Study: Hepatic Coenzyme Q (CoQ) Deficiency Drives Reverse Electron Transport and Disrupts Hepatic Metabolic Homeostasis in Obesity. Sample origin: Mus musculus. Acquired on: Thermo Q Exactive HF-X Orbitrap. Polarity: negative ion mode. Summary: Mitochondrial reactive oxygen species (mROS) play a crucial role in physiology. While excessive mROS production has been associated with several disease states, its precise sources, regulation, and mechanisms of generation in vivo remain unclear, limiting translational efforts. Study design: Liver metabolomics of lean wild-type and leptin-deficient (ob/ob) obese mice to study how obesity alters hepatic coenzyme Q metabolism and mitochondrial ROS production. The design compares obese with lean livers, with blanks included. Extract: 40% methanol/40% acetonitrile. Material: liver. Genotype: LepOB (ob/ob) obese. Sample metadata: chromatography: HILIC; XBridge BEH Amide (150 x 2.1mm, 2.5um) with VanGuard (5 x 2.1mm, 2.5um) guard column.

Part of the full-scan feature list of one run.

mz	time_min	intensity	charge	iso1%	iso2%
416.899	7.59	1.6e4	-	-	-
313.985	7.59	1.6e4	-	-	-
144.028	7.62	6.6e4	-	-	-
201.934	7.62	5.5e4	-	-	-
239.945	7.62	2.3e4	-	-	-
161.057	7.62	2.2e4	-	-	-
260.071	7.62	1.7e4	-	-	-
262.024	7.62	1.6e4	-	-	-
156.001	7.64	3.4e4	-	-	-
343.125	7.64	1.8e4	-	-	-
133.014	7.66	1.1e5	-	-	-
374.860	7.66	3.7e4	-	-	-
182.922	7.66	3.1e4	-	-	-
188.018	7.66	2.7e4	-	-	-
261.952	7.66	1.8e4	-	-	-
138.946	7.66	1.6e4	-	-	-
316.889	7.68	1.1e5	1	23	-
176.984	7.68	9.6e4	-	-	-
181.940	7.68	5.4e4	-	-	-
368.977	7.68	4.1e4	-	-	-
202.072	7.68	3.1e4	-	-	-
434.949	7.68	2.4e4	-	-	-
444.963	7.68	2.2e4	-	-	-
192.879	7.68	2.1e4	-	-	-
233.924	7.68	2.0e4	-	-	-
185.155	7.68	1.9e4	-	-	-
222.915	7.68	1.7e4	-	-	-
294.941	7.70	1.6e5	-	-	-
376.856	7.70	5.8e4	-	-	-
235.920	7.70	5.4e4	-	-	-
401.130	7.70	4.3e4	-	-	-
206.950	7.70	3.2e4	-	-	-
315.893	7.70	2.0e4	-	-	-
244.906	7.70	1.9e4	-	-	-
313.897	7.70	1.6e4	-	-	-
143.035	7.70	1.6e4	-	-	-
197.093	7.70	1.5e4	-	-	-
196.994	7.73	1.6e5	-	-	-
319.918	7.73	3.6e4	-	-	-
238.877	7.73	3.1e4	-	-	-
